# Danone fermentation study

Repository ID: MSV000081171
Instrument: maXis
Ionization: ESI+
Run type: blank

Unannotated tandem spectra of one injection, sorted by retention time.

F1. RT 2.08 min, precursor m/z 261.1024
m/z (Th)	INTENSITY
105.033	1.000
133.102	0.339
197.011	0.303
206.009	0.464
225.148	0.447
228.908	0.518
238.987	0.571
254.969	0.411

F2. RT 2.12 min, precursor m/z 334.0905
m/z (Th)	INTENSITY
105.024	0.047
149.060	1.000
150.063	0.167
151.062	0.037
197.010	0.041
215.022	0.030
244.915	0.034
280.688	0.047
287.868	0.030
311.946	0.030
334.092	0.057

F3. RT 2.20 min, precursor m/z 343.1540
m/z (Th)	INTENSITY
105.033	0.343
123.042	0.031
123.080	0.042
149.058	0.037
152.991	0.063
163.033	0.031
163.074	1.000
164.078	0.105
203.020	0.038
214.985	0.049
215.028	0.037
216.031	0.061
234.917	0.042
239.112	0.066
240.908	0.040
248.955	0.042
280.957	0.056
283.024	0.073
285.071	0.038
301.311	0.038
308.130	0.061
320.897	0.031
334.675	0.070

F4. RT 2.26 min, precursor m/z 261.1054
m/z (Th)	INTENSITY
112.990	0.697
137.965	0.606
161.975	1.000
186.952	0.666
238.044	0.818
256.938	0.970

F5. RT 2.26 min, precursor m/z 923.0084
m/z (Th)	INTENSITY
229.923	0.111
245.937	0.078
247.930	0.161
248.916	0.044
250.915	0.093
258.962	0.044
259.930	0.092
291.941	0.050
321.929	0.158
339.942	0.055
341.936	0.114
342.921	0.081
433.941	0.101
451.951	0.078
453.946	0.073
502.942	0.046
543.959	0.140
545.954	0.068
563.971	0.116
564.962	0.047
565.959	0.150
655.968	0.058
657.981	0.075
675.980	0.045
677.979	0.331
789.991	0.537
790.994	0.127
923.013	1.000

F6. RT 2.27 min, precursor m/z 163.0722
m/z (Th)	INTENSITY
91.054	0.062
105.033	0.399
106.032	0.073
117.983	0.066
132.046	0.115
139.981	0.118
140.033	0.083
141.984	0.073
150.058	0.094
151.069	0.090
163.074	1.000

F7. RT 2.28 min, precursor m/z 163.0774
m/z (Th)	INTENSITY
77.037	0.048
99.045	0.050
105.018	0.121
105.035	0.294
131.977	0.045
163.074	1.000

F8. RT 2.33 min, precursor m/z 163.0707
m/z (Th)	INTENSITY
99.042	0.195
105.032	1.000
148.029	0.177
148.059	0.310
149.981	0.195
161.012	0.230

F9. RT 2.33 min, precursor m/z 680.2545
m/z (Th)	INTENSITY
267.054	0.037
313.095	0.033
320.915	0.041
337.106	0.494
338.108	0.111
339.121	0.069
353.079	0.033
365.093	0.087
365.136	1.000
366.140	0.189
368.147	0.032
383.205	0.031
437.004	0.047
489.984	0.032
622.784	0.033

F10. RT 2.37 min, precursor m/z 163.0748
m/z (Th)	INTENSITY
105.033	0.392
116.053	0.077
117.968	0.062
117.985	0.077
131.049	0.056
135.114	0.053
139.983	0.195
143.997	0.094
163.072	1.000

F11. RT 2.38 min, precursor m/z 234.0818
m/z (Th)	INTENSITY
105.035	0.794
106.030	0.206
116.996	0.221
204.999	0.130
210.929	0.145
210.950	0.183
212.971	0.122
230.996	0.283
234.085	1.000

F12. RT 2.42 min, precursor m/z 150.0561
m/z (Th)	INTENSITY
105.015	0.092
105.035	1.000
106.038	0.227
122.023	0.099
123.913	0.124

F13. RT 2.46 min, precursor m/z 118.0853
m/z (Th)	INTENSITY
87.928	0.102
88.040	0.051
103.065	0.102
118.085	1.000

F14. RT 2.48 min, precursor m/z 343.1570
m/z (Th)	INTENSITY
83.046	0.047
99.987	0.031
105.034	0.423
106.031	0.044
163.012	0.035
163.075	1.000
164.079	0.301
173.077	0.032
226.896	0.042
230.994	0.032
248.900	0.035
266.000	0.032

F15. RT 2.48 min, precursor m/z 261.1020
m/z (Th)	INTENSITY
99.044	0.451
105.032	0.373
146.998	0.471
172.960	0.529
179.000	0.510
189.016	0.588
193.039	0.412
217.018	0.490
218.927	0.431
238.922	1.000

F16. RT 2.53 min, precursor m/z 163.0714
m/z (Th)	INTENSITY
89.056	0.087
104.917	0.051
105.033	0.370
106.039	0.156
128.053	0.067
139.984	0.069
145.014	0.056
151.065	0.049
158.995	0.051
159.930	0.040
163.074	1.000

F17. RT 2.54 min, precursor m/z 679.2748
m/z (Th)	INTENSITY
337.105	0.502
338.108	0.078
348.876	0.041
365.098	0.076
365.136	1.000
366.141	0.230

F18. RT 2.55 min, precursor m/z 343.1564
m/z (Th)	INTENSITY
105.034	0.334
106.036	0.059
131.003	0.037
163.030	0.060
163.075	1.000
164.077	0.116
170.109	0.034
240.006	0.038
246.920	0.036
260.938	0.031

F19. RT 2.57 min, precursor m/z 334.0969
m/z (Th)	INTENSITY
85.102	0.035
105.035	0.093
148.010	0.053
149.060	1.000
150.043	0.039
150.063	0.188
197.017	0.039
215.026	0.055
237.959	0.036
267.057	0.051
280.062	0.031
285.060	0.050
300.887	0.042
305.158	0.044
334.097	0.084

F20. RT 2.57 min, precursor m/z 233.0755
m/z (Th)	INTENSITY
105.032	0.100
117.056	0.026
118.120	0.026
179.019	0.021
191.024	0.035
197.014	0.048
214.038	0.026
215.020	0.072
223.127	0.031
227.953	0.020
233.079	1.000

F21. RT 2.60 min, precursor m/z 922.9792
m/z (Th)	INTENSITY
165.946	0.084
245.939	0.152
247.932	0.238
249.925	0.094
250.911	0.129
268.922	0.078
288.995	0.080
319.937	0.168
321.927	0.249
337.111	0.111
337.973	0.072
339.939	0.092
344.931	0.078
431.947	0.160
433.948	0.086
453.944	0.207
454.939	0.140
545.968	0.148
563.965	0.092
565.962	0.189
566.945	0.086
657.976	0.134
677.973	0.423
678.980	0.088
789.989	1.000
790.985	0.148
798.103	0.090
807.990	0.097

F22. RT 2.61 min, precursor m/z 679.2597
m/z (Th)	INTENSITY
337.105	0.522
338.108	0.099
365.136	1.000
366.143	0.249
367.140	0.035
605.061	0.033

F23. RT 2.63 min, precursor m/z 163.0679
m/z (Th)	INTENSITY
84.961	0.155
98.980	0.143
102.054	0.174
105.035	1.000
150.966	0.193

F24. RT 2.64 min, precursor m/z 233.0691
m/z (Th)	INTENSITY
105.033	0.498
106.035	0.110
123.043	0.124
149.940	0.120
178.859	0.115
178.998	0.244
188.044	0.187
192.985	0.153
194.018	0.096
196.142	0.215
197.014	0.617
198.009	0.081
209.068	1.000
212.067	0.191
215.020	0.191
218.069	0.124
219.003	0.153
229.073	0.091

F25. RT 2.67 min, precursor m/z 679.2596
m/z (Th)	INTENSITY
337.105	0.492
338.110	0.101
365.137	1.000
366.142	0.263
374.061	0.031
467.206	0.072
661.859	0.041

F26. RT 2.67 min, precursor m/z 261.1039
m/z (Th)	INTENSITY
105.032	0.780
116.105	0.659
140.038	0.585
170.978	0.927
183.138	1.000
193.934	0.390
195.953	0.415
233.961	0.756
234.971	0.585
240.004	0.439
243.073	0.561
251.899	0.780
254.954	0.512

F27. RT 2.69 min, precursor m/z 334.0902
m/z (Th)	INTENSITY
105.033	0.145
149.060	1.000
150.061	0.201
152.098	0.032
160.993	0.039
163.129	0.053
167.031	0.037
203.985	0.037
215.027	0.036
226.049	0.041
280.895	0.049
285.890	0.055
286.065	0.031
330.857	0.039
334.093	0.060

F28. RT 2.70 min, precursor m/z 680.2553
m/z (Th)	INTENSITY
337.104	0.500
338.110	0.054
365.138	1.000
366.136	0.280
554.646	0.039

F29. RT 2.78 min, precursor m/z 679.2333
m/z (Th)	INTENSITY
139.163	0.036
164.079	0.033
243.093	0.042
294.816	0.040
328.940	0.034
337.104	0.801
338.117	0.078
362.968	0.032
365.137	1.000
366.137	0.163
367.145	0.034
435.873	0.043
590.895	0.037
614.144	0.034

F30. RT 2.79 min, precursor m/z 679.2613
m/z (Th)	INTENSITY
314.886	0.031
337.055	0.033
337.105	0.464
338.114	0.081
365.136	1.000
366.145	0.256
468.026	0.033
495.226	0.044
594.765	0.032

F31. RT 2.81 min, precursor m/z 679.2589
m/z (Th)	INTENSITY
102.931	0.072
337.058	0.051
337.104	0.596
338.076	0.040
338.110	0.091
365.045	0.033
365.136	1.000
366.138	0.301
367.147	0.038
367.171	0.049
496.270	0.032

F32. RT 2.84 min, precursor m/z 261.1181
m/z (Th)	INTENSITY
84.047	1.000
158.929	0.704
219.955	0.815
232.004	0.667
236.935	0.630
237.058	0.741

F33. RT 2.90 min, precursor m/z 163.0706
m/z (Th)	INTENSITY
105.033	0.754
107.039	0.073
135.044	0.115
149.068	0.100
160.079	0.094
163.075	1.000

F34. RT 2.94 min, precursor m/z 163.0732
m/z (Th)	INTENSITY
105.034	0.609
105.935	0.070
117.944	0.078
117.965	0.055
127.090	0.061
136.997	0.087
139.981	0.125
149.068	0.090
163.075	1.000

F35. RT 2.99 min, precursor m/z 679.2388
m/z (Th)	INTENSITY
151.073	0.038
229.154	0.035
337.105	0.495
338.104	0.123
339.222	0.037
365.096	0.063
365.138	1.000
366.134	0.216
368.163	0.034
447.453	0.030
498.799	0.032
518.521	0.031
585.808	0.032
630.601	0.032

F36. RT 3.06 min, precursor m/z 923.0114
m/z (Th)	INTENSITY
245.935	0.092
247.934	0.123
248.912	0.034
277.926	0.044
319.935	0.047
321.933	0.097
340.931	0.034
341.934	0.064
383.952	0.039
431.944	0.061
433.952	0.053
453.945	0.051
454.935	0.034
480.001	0.032
545.947	0.051
563.971	0.053
565.959	0.182
566.955	0.038
567.966	0.050
657.972	0.040
677.975	0.322
678.963	0.066
789.992	0.507
790.997	0.061
808.008	0.038
902.031	0.037
903.108	0.040
923.019	1.000

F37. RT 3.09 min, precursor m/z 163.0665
m/z (Th)	INTENSITY
105.034	1.000
137.058	0.364
149.068	0.200

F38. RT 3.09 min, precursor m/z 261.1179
m/z (Th)	INTENSITY
163.072	0.967
167.018	1.000
204.013	0.742
207.925	0.709
240.952	0.613
249.056	0.935
258.965	0.645

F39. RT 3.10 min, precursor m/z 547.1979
m/z (Th)	INTENSITY
115.966	0.051
224.981	0.035
233.075	0.124
243.942	0.031
337.106	1.000
338.107	0.133
339.112	0.068
339.216	0.035
349.986	0.037
365.136	0.033
376.855	0.031
434.471	0.050
437.965	0.035
500.970	0.039
504.049	0.040
519.478	0.040
536.890	0.036

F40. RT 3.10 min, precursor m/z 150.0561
m/z (Th)	INTENSITY
95.046	0.250
99.000	0.200
105.031	1.000
106.037	0.675
148.056	0.308

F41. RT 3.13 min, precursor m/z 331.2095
m/z (Th)	INTENSITY
105.032	0.110
149.058	1.000
150.067	0.039
165.013	0.032
219.099	0.036
220.917	0.051
222.951	0.037
262.053	0.036
264.782	0.043
299.909	0.030
307.018	0.036
331.207	0.277

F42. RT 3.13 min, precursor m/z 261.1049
m/z (Th)	INTENSITY
91.053	0.667
105.032	0.576
123.044	0.515
161.138	0.636
214.944	1.000
238.937	0.515
239.074	0.515
257.085	0.667

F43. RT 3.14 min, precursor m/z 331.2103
m/z (Th)	INTENSITY
142.943	0.031
149.059	1.000
150.060	0.075
183.136	0.037
197.007	0.049
223.069	0.042
233.006	0.037
249.045	0.031
271.069	0.036
300.018	0.048
311.046	0.039
314.908	0.035
329.197	0.063
331.210	0.544

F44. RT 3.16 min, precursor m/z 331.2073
m/z (Th)	INTENSITY
105.033	0.035
149.060	1.000
150.062	0.058
280.086	0.032
329.198	0.062
331.208	0.739

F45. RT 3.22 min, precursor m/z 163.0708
m/z (Th)	INTENSITY
105.035	0.765
124.091	0.111
134.975	0.097
138.973	0.114
149.061	0.114
163.072	1.000

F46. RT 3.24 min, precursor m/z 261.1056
m/z (Th)	INTENSITY
136.982	0.722
174.942	0.528
179.000	0.583
182.990	0.444
183.989	0.750
184.954	0.667
186.986	0.889
189.958	0.694
216.903	0.555
236.934	1.000
240.085	0.555

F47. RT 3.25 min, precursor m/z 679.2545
m/z (Th)	INTENSITY
215.028	0.036
278.934	0.036
280.833	0.039
337.102	0.521
338.112	0.109
365.137	1.000
366.139	0.236
367.140	0.047
474.086	0.031
478.665	0.037

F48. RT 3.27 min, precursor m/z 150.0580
m/z (Th)	INTENSITY
91.021	0.135
103.916	0.086
105.034	1.000
106.036	0.437
119.021	0.135
126.996	0.122
131.932	0.104
139.052	0.252
140.991	0.072

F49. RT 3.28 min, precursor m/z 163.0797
m/z (Th)	INTENSITY
95.048	0.171
105.033	1.000
107.022	0.217
122.021	0.145
137.055	0.257
140.063	0.164
143.149	0.112
148.055	0.112
149.067	0.178
151.061	0.263
153.048	0.270
160.074	0.204

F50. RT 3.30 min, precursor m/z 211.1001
m/z (Th)	INTENSITY
105.032	0.600
149.059	1.000
150.063	0.128
153.088	0.045
165.082	0.080
170.913	0.065
171.034	0.057
195.114	0.071
197.020	0.102
198.017	0.062
207.058	0.057
208.060	0.048

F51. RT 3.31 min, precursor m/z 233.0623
m/z (Th)	INTENSITY
105.032	0.363
110.949	0.209
119.016	0.450
151.074	0.330
173.009	0.242
197.015	0.253
209.071	1.000
211.944	0.253
211.985	0.220
215.025	0.956
220.969	0.209
